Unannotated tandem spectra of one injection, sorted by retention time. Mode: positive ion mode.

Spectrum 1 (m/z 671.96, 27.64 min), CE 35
378.39; I=30
379.51; I=100
474.90; I=26
545.99; I=51
558.38; I=49
573.98; I=28
604.66; I=69
619.05; I=67
623.31; I=35
653.48; I=41

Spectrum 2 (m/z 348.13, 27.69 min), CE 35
176.09; I=3
203.02; I=14
214.05; I=6
231.00; I=14
259.04; I=50
277.10; I=58
302.30; I=10
303.17; I=100
304.16; I=2
330.20; I=3

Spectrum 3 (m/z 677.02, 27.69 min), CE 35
345.12; I=100
470.19; I=75
498.02; I=52
499.23; I=49
516.40; I=92
547.16; I=45
560.33; I=67
579.21; I=62
617.12; I=98
655.69; I=55

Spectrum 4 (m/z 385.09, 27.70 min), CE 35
259.12; I=10
264.90; I=8
276.98; I=42
294.92; I=80
307.03; I=12
325.10; I=58
331.13; I=6
336.68; I=6
349.04; I=44
366.97; I=100

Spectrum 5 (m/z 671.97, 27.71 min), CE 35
294.29; I=43
312.25; I=58
351.42; I=72
377.10; I=100
379.14; I=46
509.32; I=76
520.97; I=69
571.64; I=43
604.14; I=66
609.89; I=55

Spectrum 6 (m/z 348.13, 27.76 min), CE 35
176.12; I=3
203.04; I=12
214.01; I=5
231.10; I=11
259.06; I=58
277.08; I=57
302.20; I=6
303.14; I=100
304.15; I=2
330.11; I=3

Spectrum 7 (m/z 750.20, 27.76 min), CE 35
379.83; I=32
413.00; I=46
552.49; I=90
587.70; I=38
613.23; I=33
619.23; I=60
641.90; I=60
664.24; I=34
696.58; I=47
731.28; I=100

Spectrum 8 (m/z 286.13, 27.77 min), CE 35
105.87; I=100
121.86; I=2
123.03; I=2
123.95; I=3
140.01; I=2
225.12; I=2
232.03; I=2
240.24; I=3
250.00; I=3
268.05; I=17

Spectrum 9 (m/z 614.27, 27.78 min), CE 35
294.77; I=32
303.27; I=86
307.41; I=83
333.37; I=55
482.40; I=32
485.39; I=100
488.91; I=45
505.85; I=45
514.13; I=68
539.54; I=35

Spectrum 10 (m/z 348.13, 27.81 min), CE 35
176.06; I=3
203.11; I=11
214.02; I=5
231.11; I=10
259.07; I=54
277.09; I=57
302.31; I=7
303.18; I=100
304.22; I=2
330.09; I=2

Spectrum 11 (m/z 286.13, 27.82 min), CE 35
105.90; I=100
122.02; I=2
139.91; I=2
213.77; I=1
239.34; I=1
240.20; I=2
240.89; I=1
249.98; I=3
268.10; I=22
276.91; I=2

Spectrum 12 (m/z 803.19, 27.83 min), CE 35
608.14; I=4
641.27; I=83
665.30; I=20
683.20; I=64
719.13; I=16
728.05; I=4
731.15; I=39
749.26; I=16
767.24; I=100
785.22; I=7

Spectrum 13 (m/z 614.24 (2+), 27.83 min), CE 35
238.25; I=81
305.57; I=60
307.83; I=74
338.17; I=92
435.15; I=44
448.53; I=58
485.33; I=100
570.45; I=86
577.76; I=53
596.49; I=66

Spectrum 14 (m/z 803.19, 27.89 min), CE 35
590.23; I=5
641.25; I=85
665.25; I=18
683.28; I=58
707.19; I=6
719.18; I=12
731.27; I=34
749.26; I=13
767.16; I=100
785.14; I=8

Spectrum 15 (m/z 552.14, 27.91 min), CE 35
245.14; I=6
320.11; I=15
331.01; I=6
348.00; I=100
423.12; I=96
485.38; I=2
530.27; I=3
534.23; I=15
536.37; I=2
537.32; I=2

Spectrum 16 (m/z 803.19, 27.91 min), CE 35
641.19; I=100
642.31; I=23
665.24; I=17
666.20; I=16
683.19; I=60
684.24; I=24
731.21; I=34
749.24; I=17
767.18; I=97
768.29; I=50

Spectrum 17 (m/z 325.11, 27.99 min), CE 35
162.88; I=2
212.09; I=2
259.18; I=1
268.16; I=100
269.11; I=18
271.04; I=3
288.81; I=14
307.12; I=2

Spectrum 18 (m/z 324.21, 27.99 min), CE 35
212.13; I=3
268.15; I=100
306.07; I=1

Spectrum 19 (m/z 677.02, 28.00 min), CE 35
478.16; I=37
509.09; I=43
515.11; I=92
539.38; I=31
587.47; I=63
612.57; I=82
621.62; I=66
632.07; I=31
658.88; I=100
660.02; I=88

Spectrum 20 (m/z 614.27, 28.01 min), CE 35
236.05; I=42
371.38; I=37
451.71; I=44
456.37; I=41
464.83; I=40
496.26; I=59
526.63; I=49
547.92; I=87
567.93; I=100
596.29; I=44

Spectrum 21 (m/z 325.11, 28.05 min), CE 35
144.91; I=1
162.86; I=2
212.05; I=3
258.89; I=2
268.15; I=100
269.19; I=17
270.97; I=3
288.84; I=13
307.07; I=2

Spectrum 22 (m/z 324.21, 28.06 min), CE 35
212.15; I=3
268.13; I=100
278.89; I=1

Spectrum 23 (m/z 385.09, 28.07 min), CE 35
259.04; I=20
265.03; I=7
276.99; I=43
294.97; I=87
306.90; I=8
325.10; I=61
337.12; I=6
339.06; I=3
349.05; I=41
367.11; I=100

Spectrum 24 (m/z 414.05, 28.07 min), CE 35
251.18; I=4
252.06; I=5
294.20; I=12
301.19; I=8
324.07; I=100
366.40; I=4
377.95; I=6
395.40; I=15
396.17; I=22
405.33; I=5

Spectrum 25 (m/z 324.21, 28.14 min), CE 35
212.05; I=3
268.12; I=100
306.12; I=1

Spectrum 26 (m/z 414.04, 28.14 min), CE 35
234.05; I=3
252.11; I=4
294.14; I=13
301.19; I=6
305.90; I=2
324.11; I=100
354.05; I=2
355.22; I=2
395.50; I=12
396.23; I=11

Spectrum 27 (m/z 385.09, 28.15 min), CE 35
259.03; I=12
265.06; I=10
277.04; I=43
294.93; I=79
306.91; I=6
324.97; I=54
331.03; I=5
336.87; I=6
348.98; I=39
366.96; I=100

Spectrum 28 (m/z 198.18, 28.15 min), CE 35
68.83; I=30
80.93; I=32
82.96; I=75
94.92; I=33
96.91; I=62
99.99; I=29
106.95; I=42
111.01; I=30
121.05; I=27
180.02; I=100

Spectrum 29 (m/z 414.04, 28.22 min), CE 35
251.23; I=2
294.03; I=14
301.14; I=4
305.92; I=3
324.05; I=100
339.80; I=2
359.98; I=2
385.71; I=1
394.83; I=2
395.89; I=23

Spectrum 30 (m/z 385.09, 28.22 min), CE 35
258.95; I=13
264.90; I=6
276.93; I=44
294.99; I=84
307.01; I=7
325.06; I=47
331.00; I=3
336.96; I=8
349.03; I=45
366.97; I=100

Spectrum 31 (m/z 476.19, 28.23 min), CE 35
216.13; I=5
345.18; I=1
347.31; I=1
348.29; I=1
363.22; I=100
448.40; I=3
458.36; I=1

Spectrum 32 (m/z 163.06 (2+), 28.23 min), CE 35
84.90; I=10
88.89; I=18
96.78; I=7
106.99; I=49
114.88; I=15
116.93; I=49
120.98; I=8
126.97; I=15
134.88; I=22
144.92; I=100

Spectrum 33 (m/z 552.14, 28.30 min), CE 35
230.99; I=2
245.13; I=5
306.15; I=2
320.11; I=11
331.15; I=6
334.01; I=6
348.09; I=100
409.18; I=3
423.15; I=83
534.32; I=14

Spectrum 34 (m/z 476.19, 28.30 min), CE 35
216.07; I=4
234.25; I=1
347.18; I=2
348.13; I=1
363.19; I=100
448.24; I=2
458.28; I=2

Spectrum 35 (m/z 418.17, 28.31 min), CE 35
129.92; I=3
147.99; I=7
202.16; I=3
238.08; I=100
250.13; I=2
256.07; I=2
268.01; I=3
286.04; I=10
382.15; I=4
400.17; I=13

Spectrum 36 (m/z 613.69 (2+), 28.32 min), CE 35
308.22; I=27
459.30; I=20
484.56; I=21
485.28; I=94
525.85; I=90
547.67; I=100
566.12; I=74
596.15; I=51
597.26; I=21
788.30; I=55

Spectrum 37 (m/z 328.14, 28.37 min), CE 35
283.18; I=1
292.05; I=2
310.14; I=100

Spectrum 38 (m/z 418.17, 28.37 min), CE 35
148.01; I=6
238.11; I=100
256.10; I=3
268.17; I=4
286.05; I=11
337.01; I=2
358.93; I=2
382.02; I=6
399.54; I=4
400.33; I=19

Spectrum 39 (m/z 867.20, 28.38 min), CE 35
409.17; I=50
427.09; I=41
435.35; I=15
517.18; I=26
535.06; I=14
577.08; I=40
579.11; I=100
589.21; I=17
697.24; I=98
715.16; I=73

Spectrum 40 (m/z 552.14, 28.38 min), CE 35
231.11; I=6
245.08; I=2
320.02; I=8
329.34; I=2
331.00; I=6
334.07; I=27
348.10; I=100
423.15; I=89
477.23; I=3
534.34; I=12

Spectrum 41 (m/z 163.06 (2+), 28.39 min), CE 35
84.92; I=5
88.81; I=19
96.81; I=8
100.85; I=7
106.87; I=64
114.94; I=5
116.84; I=26
120.95; I=8
134.94; I=20
144.95; I=100

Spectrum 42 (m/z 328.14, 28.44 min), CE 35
292.14; I=2
310.15; I=100

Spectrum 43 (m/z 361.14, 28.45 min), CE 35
297.14; I=3
315.21; I=2
343.14; I=100
344.16; I=1

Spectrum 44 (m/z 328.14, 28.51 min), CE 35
292.18; I=2
310.14; I=100

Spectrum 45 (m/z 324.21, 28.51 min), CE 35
212.02; I=3
233.91; I=1
268.12; I=100
278.93; I=1
305.98; I=1

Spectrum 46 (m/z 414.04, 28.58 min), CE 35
293.97; I=12
301.18; I=2
306.12; I=2
324.11; I=100
354.13; I=1
377.69; I=2
395.77; I=14
396.52; I=1
405.37; I=1

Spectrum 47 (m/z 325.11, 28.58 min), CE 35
163.88; I=8
254.17; I=9
259.73; I=13
268.19; I=24
269.19; I=100
270.16; I=32
271.94; I=31
289.36; I=19
290.03; I=85
307.96; I=22

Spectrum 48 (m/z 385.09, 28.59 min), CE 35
259.00; I=13
264.99; I=6
276.99; I=49
294.89; I=97
306.99; I=8
318.93; I=4
325.01; I=47
337.10; I=5
349.05; I=42
367.00; I=100

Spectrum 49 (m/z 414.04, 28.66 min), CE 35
294.07; I=10
301.19; I=5
306.13; I=2
324.07; I=100
367.85; I=1
377.54; I=2
395.44; I=4
396.13; I=10
404.83; I=1
405.43; I=1

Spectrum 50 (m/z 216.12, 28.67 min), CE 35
125.97; I=28
198.05; I=100

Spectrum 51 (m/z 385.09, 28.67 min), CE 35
259.06; I=15
264.94; I=5
277.01; I=51
294.94; I=87
306.94; I=8
318.96; I=3
325.03; I=48
336.97; I=5
348.95; I=45
367.01; I=100

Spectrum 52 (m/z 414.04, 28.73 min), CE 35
293.96; I=15
301.25; I=3
306.10; I=2
324.02; I=100
339.44; I=1
354.01; I=2
369.02; I=2
378.16; I=2
395.97; I=14
405.01; I=2

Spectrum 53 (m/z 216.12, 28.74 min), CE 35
111.99; I=1
125.99; I=27
198.06; I=100

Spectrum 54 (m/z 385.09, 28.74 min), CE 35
259.03; I=16
265.00; I=6
276.96; I=49
295.01; I=84
307.05; I=8
325.09; I=58
330.98; I=5
337.03; I=6
348.99; I=46
367.03; I=100

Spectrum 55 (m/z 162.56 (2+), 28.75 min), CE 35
84.83; I=8
88.91; I=12
90.96; I=6
106.92; I=38
114.78; I=10
116.94; I=62
120.92; I=5
126.98; I=11
134.88; I=26
144.97; I=100

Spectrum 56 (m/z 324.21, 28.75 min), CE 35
212.09; I=3
234.00; I=1
268.16; I=100
287.91; I=1
306.10; I=3

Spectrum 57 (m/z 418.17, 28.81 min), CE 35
129.81; I=1
147.92; I=7
202.02; I=1
238.07; I=100
250.15; I=2
256.04; I=2
268.12; I=5
286.01; I=9
382.05; I=4
400.16; I=14

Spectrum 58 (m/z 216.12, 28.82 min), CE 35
125.96; I=27
198.03; I=100

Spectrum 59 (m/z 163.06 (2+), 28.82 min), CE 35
84.73; I=4
88.91; I=8
106.83; I=27
114.88; I=12
116.83; I=56
120.92; I=5
126.90; I=10
133.44; I=6
134.93; I=35
144.96; I=100

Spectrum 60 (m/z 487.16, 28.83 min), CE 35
308.13; I=38
324.99; I=64
352.86; I=100
358.05; I=35
389.22; I=48
397.49; I=86
416.04; I=30
445.27; I=52
451.32; I=29
469.34; I=88

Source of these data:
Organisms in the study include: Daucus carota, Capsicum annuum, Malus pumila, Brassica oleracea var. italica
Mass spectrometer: LTQ-FT (Thermo Fisher Scientific)
Sample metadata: organism: Vitis sp.; isolate: KDRI2022_SE62_KP007; tissue: flesh of fruit
Title: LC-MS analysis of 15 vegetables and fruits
